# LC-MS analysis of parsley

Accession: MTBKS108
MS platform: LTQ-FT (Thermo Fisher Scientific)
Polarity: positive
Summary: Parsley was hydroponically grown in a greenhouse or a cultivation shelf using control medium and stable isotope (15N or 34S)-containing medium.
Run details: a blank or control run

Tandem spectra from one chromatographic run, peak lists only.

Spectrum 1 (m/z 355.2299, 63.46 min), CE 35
big peaks: m/z 337.1987
mid-size peaks: m/z 313.9965
small peaks: m/z 222.9530 / 225.0767 / 237.0204 / 241.1243 / 267.1595 / 319.2610

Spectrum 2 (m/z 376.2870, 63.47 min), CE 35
big peaks: m/z 334.7386 / 358.2070 / 359.0254
mid-size peaks: m/z 169.1610 / 195.1583 / 293.0470 / 312.3901 / 313.0836 / 317.0503 / 324.7618 / 329.8936 / 341.0540
small peaks: m/z 113.0366 / 158.8455 / 187.1231 / 206.1601 / 254.1866 / 255.1945 / 261.1640 / 269.0252 / 277.1071 / 348.0874

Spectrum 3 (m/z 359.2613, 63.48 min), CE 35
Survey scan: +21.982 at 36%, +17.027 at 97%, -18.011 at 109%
big peaks: m/z 341.1740
small peaks: m/z 134.9471 / 137.1532 / 197.1573 / 214.8326 / 221.2111 / 231.1725 / 245.2639 / 247.7628 / 271.1818 / 293.1454 / 298.0093 / 300.8268 / 310.2106 / 313.0105 / 315.7717 / 327.2176 / 342.1615

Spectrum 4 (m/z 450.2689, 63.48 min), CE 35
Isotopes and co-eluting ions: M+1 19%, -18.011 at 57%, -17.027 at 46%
big peaks: m/z 415.2538 / 432.4543 / 433.3437
mid-size peaks: m/z 379.8435 / 390.3673 / 431.2990
small peaks: m/z 174.9942 / 281.1064 / 296.1584 / 297.2952 / 298.1557 / 299.2619 / 312.8863 / 328.8428 / 343.9493 / 350.4193 / 375.9379 / 386.8369 / 400.7202 / 406.0235 / 409.0423 / 423.8077

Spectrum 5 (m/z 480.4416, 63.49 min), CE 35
big peaks: m/z 309.1734 / 423.4016 / 462.4168 / 463.4266
mid-size peaks: m/z 169.2147 / 237.1702 / 292.2278 / 305.2252 / 327.9391 / 333.3239 / 335.2250 / 392.4596 / 393.3323 / 395.3374 / 411.1532 / 416.0870 / 439.1389 / 444.4947
small peaks: m/z 148.9673 / 253.2848 / 260.7741 / 406.1911

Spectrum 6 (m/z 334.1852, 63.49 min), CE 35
big peaks: m/z 114.9226 / 123.0213 / 149.0927 / 169.0631 / 171.1373 / 195.2115 / 285.1163 / 299.0215 / 316.1292 / 317.0250
mid-size peaks: m/z 96.8686 / 100.9925 / 109.0564 / 110.8770 / 112.9894 / 141.0773 / 154.9144 / 166.9407 / 245.7368 / 257.0903 / 288.8492 / 298.2690

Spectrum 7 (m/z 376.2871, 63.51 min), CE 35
big peaks: m/z 334.7292 / 359.0995
mid-size peaks: m/z 137.0839 / 291.9348 / 295.0688 / 310.9494 / 312.7974 / 316.0714 / 331.4071 / 340.7636 / 341.4012
small peaks: m/z 150.9671 / 195.2025 / 213.0440 / 226.2037 / 277.1172 / 285.1683 / 286.7632 / 293.2596 / 317.9301 / 352.9524 / 360.1374

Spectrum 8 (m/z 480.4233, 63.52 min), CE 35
big peaks: m/z 434.5204 / 444.8138 / 462.2034 / 463.1094
mid-size peaks: m/z 163.0011 / 275.0862 / 278.2972 / 321.3122 / 357.1199 / 384.0832 / 392.3891 / 404.0887 / 417.0484 / 418.3405 / 435.4318
small peaks: m/z 137.0076 / 173.0949 / 214.1034 / 251.2795 / 409.1925 / 421.4281 / 453.3663

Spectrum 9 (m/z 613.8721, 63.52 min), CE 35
big peaks: m/z 183.0842 / 209.1542 / 236.9866 / 270.2227 / 295.2616 / 356.9678 / 371.3686 / 444.5067 / 485.3391 / 504.0071 / 521.2901 / 533.2369 / 553.5723 / 555.2578 / 567.8902 / 577.5670 / 578.3275 / 586.8048 / 588.7387 / 595.4084
mid-size peaks: m/z 359.3679 / 573.3266

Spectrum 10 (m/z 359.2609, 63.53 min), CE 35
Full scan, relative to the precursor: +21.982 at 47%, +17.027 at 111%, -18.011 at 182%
big peaks: m/z 341.2669
mid-size peaks: m/z 313.2341 / 323.2673
small peaks: m/z 108.8472 / 157.1396 / 194.8680 / 251.2066 / 273.2970 / 285.0237 / 296.3337 / 310.1671 / 316.2169 / 318.0091

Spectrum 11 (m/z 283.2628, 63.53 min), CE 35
big peaks: m/z 265.1173
mid-size peaks: m/z 95.0174 / 135.0312 / 247.2766
small peaks: m/z 107.1028 / 109.0160 / 121.1580 / 123.0976 / 137.0293 / 149.1217 / 150.8251 / 154.9619 / 163.1943 / 177.2077 / 191.2401 / 213.1053 / 223.1750 / 225.0787 / 237.1057 / 241.0782 / 250.9936 / 267.1431

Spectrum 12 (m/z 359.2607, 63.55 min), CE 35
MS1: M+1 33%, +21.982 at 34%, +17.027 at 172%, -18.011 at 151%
big peaks: m/z 341.1813
mid-size peaks: m/z 323.2827 / 342.1817
small peaks: m/z 122.8968 / 203.2021 / 210.1794 / 265.2346 / 285.1176 / 288.0410 / 305.1490 / 313.1100 / 317.9016 / 328.2064 / 331.1200 / 332.2330 / 337.3523

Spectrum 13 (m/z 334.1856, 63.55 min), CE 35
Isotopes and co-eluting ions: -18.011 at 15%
big peaks: m/z 96.9865 / 100.9946 / 112.9255 / 114.9069 / 120.9544 / 122.9395 / 125.0728 / 148.9536 / 155.1728 / 166.9075 / 169.0013 / 170.9967 / 187.0222 / 298.7926 / 313.7279 / 317.1353
mid-size peaks: m/z 98.9806 / 141.0766 / 240.9731 / 284.8613 / 287.9172 / 306.2749

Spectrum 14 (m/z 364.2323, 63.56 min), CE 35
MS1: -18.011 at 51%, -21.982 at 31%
big peaks: m/z 259.1359 / 346.2628
mid-size peaks: m/z 256.8731 / 280.9795 / 307.7490 / 319.2357 / 347.1691
small peaks: m/z 114.9078 / 122.9778 / 124.0517 / 179.1357 / 186.9685 / 203.0345 / 207.9529 / 261.1541 / 265.3307 / 275.1353 / 282.1223 / 285.9282 / 315.1356 / 318.2934 / 327.9180

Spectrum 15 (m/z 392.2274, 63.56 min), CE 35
big peaks: m/z 148.9222 / 150.0005 / 374.4495
mid-size peaks: m/z 167.0548 / 167.9779 / 279.9656 / 343.3022 / 375.1944
small peaks: m/z 113.0005 / 119.0447 / 180.1296 / 225.1550 / 261.1349 / 279.1418 / 286.9943 / 292.6984 / 310.7710 / 316.2809 / 328.1490 / 334.2678 / 346.3113 / 357.0163

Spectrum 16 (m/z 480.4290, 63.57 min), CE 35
big peaks: m/z 379.1732 / 444.8884 / 462.4146 / 463.3877
mid-size peaks: m/z 147.1863 / 155.1857 / 177.1372 / 239.2288 / 280.1411 / 290.9613 / 310.3604 / 314.2087 / 333.3729 / 344.4073 / 357.3533 / 365.7263 / 406.2137 / 407.8783 / 419.9957 / 421.2293 / 434.6945 / 435.4399

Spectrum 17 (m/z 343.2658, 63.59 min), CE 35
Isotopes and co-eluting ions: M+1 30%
big peaks: m/z 325.2189
small peaks: m/z 307.2592

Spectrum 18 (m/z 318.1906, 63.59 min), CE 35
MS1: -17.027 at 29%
big peaks: m/z 300.9691
mid-size peaks: m/z 300.1000
small peaks: m/z 96.9242 / 142.9834 / 156.8419 / 169.0690 / 241.1198 / 254.7493 / 261.2377 / 262.2783 / 267.2263 / 272.8803 / 282.9500

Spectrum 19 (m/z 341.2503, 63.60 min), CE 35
big peaks: m/z 323.1934
small peaks: m/z 120.9886 / 123.0574 / 134.9933 / 149.1070 / 209.0147 / 247.2968 / 295.1698 / 305.2106 / 324.2514

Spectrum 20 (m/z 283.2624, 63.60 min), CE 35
big peaks: m/z 265.1062
mid-size peaks: m/z 247.2413
small peaks: m/z 92.9021 / 95.0066 / 120.9006 / 122.8662 / 125.0454 / 132.9333 / 135.1036 / 137.1085 / 149.0324 / 151.0488 / 155.0529 / 164.9381 / 169.0965 / 191.1370 / 195.0431 / 223.0601 / 225.1327 / 242.0677 / 266.8195 / 268.2274

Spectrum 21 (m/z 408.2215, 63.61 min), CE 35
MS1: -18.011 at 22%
big peaks: m/z 390.2673
mid-size peaks: m/z 350.2105
small peaks: m/z 149.1529 / 151.0903 / 155.1331 / 170.7989 / 234.1062 / 243.2643 / 249.1197 / 288.3104 / 299.0638 / 303.1409 / 321.1762 / 325.0812 / 334.1895 / 337.1929 / 338.1303 / 355.2603 / 359.7705 / 362.7562 / 391.1662 / 397.8192

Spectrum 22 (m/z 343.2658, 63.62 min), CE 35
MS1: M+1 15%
big peaks: m/z 325.2304
small peaks: m/z 307.2352

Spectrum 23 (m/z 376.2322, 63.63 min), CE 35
big peaks: m/z 358.6564
mid-size peaks: m/z 123.0105 / 267.1742 / 307.2982 / 313.3080 / 326.7405 / 330.2841 / 334.8344 / 337.8860 / 341.2198
small peaks: m/z 108.8947 / 167.0855 / 198.9601 / 217.9893 / 244.2922 / 260.2352 / 269.3202 / 285.1809 / 292.2358 / 298.8774 / 333.4097 / 340.3096

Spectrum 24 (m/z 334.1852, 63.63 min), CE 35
big peaks: m/z 108.9519 / 110.9187 / 114.9421 / 123.0431 / 155.0655 / 167.1042 / 168.9098 / 170.9414 / 316.2008 / 316.9440
mid-size peaks: m/z 97.0956 / 98.8828 / 100.9680 / 113.0020 / 138.9688 / 149.0686 / 153.0882 / 231.9612 / 257.0829 / 267.1856 / 299.2326 / 319.3339

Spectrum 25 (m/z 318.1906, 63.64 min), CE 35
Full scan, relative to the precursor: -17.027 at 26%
big peaks: m/z 300.3177 / 300.9276
mid-size peaks: m/z 283.1546
small peaks: m/z 99.1382 / 123.0429 / 155.0894 / 160.9612 / 164.9333 / 169.0086 / 183.0675 / 211.1959 / 229.8518 / 240.9558 / 254.9989 / 262.0354 / 264.9803 / 271.8406 / 272.7314 / 276.9698

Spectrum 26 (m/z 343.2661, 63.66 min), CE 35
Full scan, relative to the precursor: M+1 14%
big peaks: m/z 325.2473
small peaks: m/z 247.2446 / 307.2552

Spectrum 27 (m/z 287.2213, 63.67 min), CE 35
big peaks: m/z 174.9611 / 255.1390 / 269.1122
mid-size peaks: m/z 161.0606 / 187.1230 / 224.9655 / 227.2519 / 246.0556 / 270.2518
small peaks: m/z 110.9227 / 123.8304 / 125.0737 / 147.1143 / 163.0789 / 170.9987 / 200.8877 / 211.2657 / 223.0518 / 229.2155 / 259.0488 / 270.9602 / 272.9780

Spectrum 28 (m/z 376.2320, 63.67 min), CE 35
big peaks: m/z 334.7425 / 341.0087 / 358.0461 / 358.9744
mid-size peaks: m/z 122.8512 / 139.1555 / 153.1018 / 155.0400 / 195.0184 / 197.2287 / 279.2868 / 288.2038 / 313.0362 / 326.7384 / 329.8892 / 340.0721
small peaks: m/z 157.1489 / 282.3091 / 314.3744 / 318.2746 / 319.8543 / 345.0656

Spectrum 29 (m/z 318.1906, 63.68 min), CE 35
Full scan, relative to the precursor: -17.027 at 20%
big peaks: m/z 300.2673 / 300.9446
small peaks: m/z 96.9565 / 136.9356 / 156.8614 / 169.1208 / 182.9436 / 222.8653 / 241.0003 / 242.8257 / 254.9572 / 260.0737 / 262.1071 / 267.1754 / 269.0566 / 272.8280 / 277.2308 / 282.9990 / 286.8301

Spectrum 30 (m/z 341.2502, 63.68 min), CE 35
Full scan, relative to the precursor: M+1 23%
big peaks: m/z 323.3093
small peaks: m/z 108.8825 / 135.0566 / 136.9067 / 147.0812 / 247.3018 / 305.2136

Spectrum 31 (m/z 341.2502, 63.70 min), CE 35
big peaks: m/z 323.2618
small peaks: m/z 121.0567 / 123.0218 / 135.0518 / 149.0877 / 160.9644 / 209.0746 / 247.2641 / 253.2716 / 299.1880 / 305.3401

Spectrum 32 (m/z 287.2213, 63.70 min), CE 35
big peaks: m/z 225.0065 / 255.1893 / 269.2330
mid-size peaks: m/z 110.9766 / 123.0571 / 175.0117 / 241.1606 / 245.1131
small peaks: m/z 125.0887 / 153.0174 / 156.9879 / 174.2068 / 186.9411 / 196.8860 / 213.1066 / 227.0087 / 227.9004 / 229.1716 / 230.9796 / 246.0660 / 251.1162 / 258.9185

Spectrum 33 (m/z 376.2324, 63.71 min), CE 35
big peaks: m/z 341.2635 / 358.4369 / 359.2354
mid-size peaks: m/z 113.1197 / 169.0414 / 183.1243 / 229.0768 / 238.1116 / 266.9688 / 285.2928 / 332.1046 / 352.9388 / 357.0849
small peaks: m/z 120.9622 / 154.0172 / 164.9757 / 171.1191 / 195.1120 / 246.0353 / 261.2455 / 286.9839 / 356.0806

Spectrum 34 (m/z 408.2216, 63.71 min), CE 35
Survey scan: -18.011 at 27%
big peaks: m/z 390.3303
mid-size peaks: m/z 372.2784
small peaks: m/z 123.0213 / 130.9837 / 141.0038 / 143.1224 / 146.9602 / 157.1535 / 212.1966 / 240.7589 / 241.8552 / 268.0949 / 273.2270 / 294.2562 / 319.1305 / 331.7335 / 334.0457 / 337.0667 / 351.2581 / 372.9748 / 375.8427 / 391.3356

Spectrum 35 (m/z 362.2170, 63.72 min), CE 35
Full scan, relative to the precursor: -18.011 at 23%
big peaks: m/z 305.2596 / 344.2024
mid-size peaks: m/z 121.0035 / 124.9605 / 133.1172 / 198.9990 / 277.9790 / 284.9769 / 298.9749 / 302.3470 / 308.7258 / 333.9687 / 339.0833 / 343.2077 / 345.3274 / 347.7580
small peaks: m/z 123.0549 / 166.9236 / 210.2246 / 239.8072 / 286.1666 / 326.7391

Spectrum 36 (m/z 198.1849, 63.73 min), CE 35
big peaks: m/z 68.9962 / 80.9722 / 82.9197 / 92.9192 / 94.9297 / 96.9949 / 100.0021 / 106.9271 / 111.0538 / 114.0674 / 121.0265 / 128.0976 / 180.0585
mid-size peaks: m/z 67.0228 / 71.9962 / 79.0080 / 85.0156 / 85.9577 / 108.9878 / 125.0875 / 156.1975 / 163.1763

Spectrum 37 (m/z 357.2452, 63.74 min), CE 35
big peaks: m/z 339.3597
small peaks: m/z 269.0799 / 321.2669

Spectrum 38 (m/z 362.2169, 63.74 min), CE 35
big peaks: m/z 344.2717
mid-size peaks: m/z 113.0222 / 138.8565 / 243.8864 / 285.0912 / 318.2571 / 321.2575 / 327.0583 / 353.7939
small peaks: m/z 156.9827 / 159.1738 / 169.0521 / 203.1466 / 214.9688 / 241.1963 / 290.1123 / 299.2041 / 302.0299 / 304.9756 / 312.7962 / 319.1676 / 345.2222

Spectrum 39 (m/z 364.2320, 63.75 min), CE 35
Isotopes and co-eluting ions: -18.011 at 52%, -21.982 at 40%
big peaks: m/z 346.1053
mid-size peaks: m/z 306.1291 / 321.0578 / 346.9940
small peaks: m/z 105.9906 / 112.9939 / 122.9175 / 139.0797 / 146.1920 / 151.0313 / 158.9539 / 161.0481 / 164.9260 / 234.2781 / 265.1158 / 275.1714 / 288.2863 / 296.7169 / 318.1295 / 325.1802 / 328.6728 / 336.3343

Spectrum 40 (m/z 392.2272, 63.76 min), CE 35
big peaks: m/z 148.9710 / 149.9456
mid-size peaks: m/z 167.0040 / 168.0537 / 279.1539 / 343.3156 / 374.2895
small peaks: m/z 122.8716 / 137.0140 / 141.1482 / 219.0692 / 227.2183 / 264.1993 / 280.1425 / 284.9428 / 292.3221 / 305.1609 / 308.8776 / 356.4048 / 360.7823 / 375.3762 / 382.7341

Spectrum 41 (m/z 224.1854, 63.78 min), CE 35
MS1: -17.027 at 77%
big peaks: m/z 182.8710 / 207.1422
mid-size peaks: m/z 208.0869
small peaks: m/z 200.8452 / 206.2326 / 210.0452

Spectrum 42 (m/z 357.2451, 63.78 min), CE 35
big peaks: m/z 339.3316
small peaks: m/z 316.0086 / 321.1707

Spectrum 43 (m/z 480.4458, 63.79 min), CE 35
big peaks: m/z 380.6983 / 421.4281 / 422.3119 / 434.1925 / 444.4590 / 461.9962 / 462.9838
mid-size peaks: m/z 153.0369 / 162.0208 / 195.2115 / 234.2203 / 293.2230 / 310.1852 / 375.1647 / 385.2951 / 400.1999 / 401.9793 / 406.2026 / 420.2292 / 431.3142 / 435.3937 / 439.4225

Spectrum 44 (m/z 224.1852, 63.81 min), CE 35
big peaks: m/z 182.9534 / 207.0853
mid-size peaks: m/z 208.0824
small peaks: m/z 177.9766 / 200.8197 / 206.2307 / 210.0248

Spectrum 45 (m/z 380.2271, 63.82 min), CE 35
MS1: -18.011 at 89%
big peaks: m/z 362.2874
mid-size peaks: m/z 320.3235 / 334.0296 / 363.1198
small peaks: m/z 122.9019 / 180.0259 / 219.1447 / 238.2180 / 239.2030 / 272.2445 / 278.7668 / 287.1366 / 288.1673 / 290.2422 / 322.0287 / 323.2143 / 324.3377 / 329.2683 / 335.7261 / 339.4174 / 348.2972 / 352.2161

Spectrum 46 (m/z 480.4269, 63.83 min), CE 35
big peaks: m/z 423.3069 / 444.4105 / 462.2985 / 463.1440
mid-size peaks: m/z 291.0776 / 323.1216 / 337.3176 / 341.7706 / 350.6833 / 358.2096 / 406.6516 / 416.6593 / 420.0179 / 422.4153 / 445.1109
small peaks: m/z 167.1757 / 192.9178 / 197.1668 / 250.2608 / 256.9321 / 399.2647 / 450.2942

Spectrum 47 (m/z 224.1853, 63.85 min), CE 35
big peaks: m/z 182.8148 / 206.9741
mid-size peaks: m/z 208.0132
small peaks: m/z 178.1140 / 200.9605

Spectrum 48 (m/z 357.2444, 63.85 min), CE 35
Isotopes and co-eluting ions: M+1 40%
big peaks: m/z 339.2056
small peaks: m/z 182.7852 / 321.1820

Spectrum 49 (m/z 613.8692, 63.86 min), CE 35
big peaks: m/z 195.0442 / 251.1744 / 253.0890 / 325.3217 / 341.2095 / 358.3619 / 371.6899 / 372.8292 / 411.2227 / 435.0128 / 441.2576 / 447.4797 / 470.2025 / 481.0676 / 493.4670 / 505.7053 / 525.2346 / 526.7276 / 541.8001 / 595.1807 / 596.3179
mid-size peaks: m/z 366.1899

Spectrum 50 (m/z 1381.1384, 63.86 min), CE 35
big peaks: m/z 1319.7683

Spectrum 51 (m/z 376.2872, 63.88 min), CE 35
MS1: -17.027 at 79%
big peaks: m/z 340.6795 / 358.4290 / 359.1194
mid-size peaks: m/z 241.1415 / 313.3569 / 334.9252 / 344.9679 / 347.9054 / 367.0908
small peaks: m/z 113.0869 / 167.1632 / 255.0086 / 284.9443 / 287.9380 / 298.9830 / 314.2357 / 319.0485 / 327.1803 / 330.9511 / 336.1904 / 341.3339 / 348.7914

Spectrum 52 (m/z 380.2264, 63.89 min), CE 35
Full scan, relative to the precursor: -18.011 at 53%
big peaks: m/z 362.2621
mid-size peaks: m/z 112.8910 / 320.3696 / 322.3508 / 344.3741 / 363.3885
small peaks: m/z 119.1274 / 144.9622 / 147.0435 / 159.0418 / 162.9050 / 254.9899 / 264.2605 / 266.0132 / 318.3483 / 326.3660 / 328.7563 / 335.4048 / 345.3781 / 352.2261 / 352.9984 / 370.8439

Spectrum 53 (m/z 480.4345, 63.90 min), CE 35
big peaks: m/z 462.1567 / 463.3573
mid-size peaks: m/z 288.1754 / 356.9920 / 363.2361 / 378.2933 / 386.7937 / 392.2991 / 417.4931 / 419.9973 / 423.1846 / 452.7018 / 471.4564
small peaks: m/z 184.9761 / 196.9236 / 336.1330 / 342.1907 / 385.1471 / 389.8916 / 396.4024 / 436.4499 / 442.1218

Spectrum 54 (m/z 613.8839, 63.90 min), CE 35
big peaks: m/z 199.2151 / 251.1106 / 291.0126 / 359.1984 / 414.4229 / 425.9260 / 427.4409 / 467.3053 / 481.2172 / 503.0943 / 515.4380 / 524.1924 / 526.6411 / 561.1950 / 569.7739 / 595.3488 / 604.2181
mid-size peaks: m/z 209.0024 / 307.2240 / 541.3695 / 553.1570 / 596.4435

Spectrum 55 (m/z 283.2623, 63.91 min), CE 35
big peaks: m/z 265.1853
mid-size peaks: m/z 94.9985 / 135.0620 / 149.1187 / 163.1997 / 247.1825
small peaks: m/z 81.0729 / 92.9673 / 107.0366 / 109.1398 / 121.1137 / 123.0397 / 125.1111 / 137.1036 / 151.0410 / 169.1564 / 177.1774 / 185.0339 / 225.0161 / 237.2151 / 266.0773 / 267.2325

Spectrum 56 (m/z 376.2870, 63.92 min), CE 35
big peaks: m/z 253.0902 / 291.8869 / 326.9723 / 335.0014 / 358.1543 / 358.9578
mid-size peaks: m/z 124.9153 / 127.0122 / 132.8951 / 146.9870 / 153.0346 / 195.1192 / 199.2048 / 240.8391 / 314.2014 / 331.0539 / 341.2003 / 345.0279 / 360.0862 / 367.0139
small peaks: m/z 190.2385 / 283.2366

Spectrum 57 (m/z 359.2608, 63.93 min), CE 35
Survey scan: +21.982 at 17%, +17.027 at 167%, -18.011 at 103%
big peaks: m/z 341.1663
mid-size peaks: m/z 323.2365 / 342.1278
small peaks: m/z 138.9537 / 163.2121 / 197.1171 / 211.1043 / 251.2400 / 253.1805 / 256.3004 / 265.3115 / 291.9094 / 301.0337 / 309.3370 / 324.2003 / 347.2064

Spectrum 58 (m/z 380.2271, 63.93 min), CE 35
big peaks: m/z 362.2492
mid-size peaks: m/z 322.2574 / 363.2219
small peaks: m/z 108.8689 / 115.1232 / 162.1198 / 179.9350 / 225.2188 / 226.2616 / 256.2112 / 267.2608 / 295.2671 / 302.7864 / 334.0187 / 335.8883 / 337.2198 / 339.0989 / 344.7123 / 357.6608

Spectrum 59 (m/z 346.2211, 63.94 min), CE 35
big peaks: m/z 311.0542 / 328.2087 / 329.1188
mid-size peaks: m/z 183.0685 / 269.0238 / 309.7760 / 315.0543 / 337.0432
small peaks: m/z 155.0307 / 164.9876 / 169.0954 / 177.0607 / 179.0090 / 207.1095 / 214.0148 / 240.2792 / 241.0356 / 292.0609 / 297.0400 / 300.1201 / 300.9880 / 333.7828

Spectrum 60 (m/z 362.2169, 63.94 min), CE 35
big peaks: m/z 344.2412
mid-size peaks: m/z 203.2303 / 227.1061 / 239.1490 / 267.0301 / 294.9893 / 300.3412 / 321.7544 / 327.0052 / 345.3861
small peaks: m/z 124.9599 / 206.1853 / 211.0378 / 239.9155 / 246.0143 / 280.9461 / 298.9364 / 308.2828 / 317.1725 / 320.2597 / 326.2954 / 330.8293

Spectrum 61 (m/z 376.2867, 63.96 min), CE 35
big peaks: m/z 304.2604 / 340.9549 / 358.4164 / 359.1432
mid-size peaks: m/z 169.0064 / 181.1201 / 218.7989 / 223.1590 / 313.1008 / 327.1120 / 333.2281 / 339.9501
small peaks: m/z 161.0860 / 178.9223 / 194.9465 / 277.2415 / 279.0109 / 281.9358 / 284.8085 / 300.8406 / 331.3026 / 345.3357

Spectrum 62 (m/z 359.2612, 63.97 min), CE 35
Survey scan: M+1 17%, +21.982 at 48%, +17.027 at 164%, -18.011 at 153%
big peaks: m/z 341.2682
mid-size peaks: m/z 313.1882 / 323.3411
small peaks: m/z 121.0416 / 137.1035 / 149.0107 / 150.9807 / 171.1370 / 225.1657 / 229.1722 / 242.2168 / 242.9611 / 247.2557 / 256.9365 / 263.2247 / 269.0570 / 271.2088 / 310.1086 / 315.9883 / 335.2836 / 342.1698 / 350.3642

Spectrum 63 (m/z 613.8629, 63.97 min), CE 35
big peaks: m/z 473.0847 / 477.5251 / 511.1940 / 524.1591 / 595.1473 / 596.0089
mid-size peaks: m/z 196.9581 / 225.8244 / 309.1852 / 323.1674 / 325.3127 / 365.4028 / 377.7440 / 425.6744 / 467.6956 / 497.1400 / 498.4255 / 541.2250 / 553.4676 / 568.0331 / 578.6429 / 582.5887
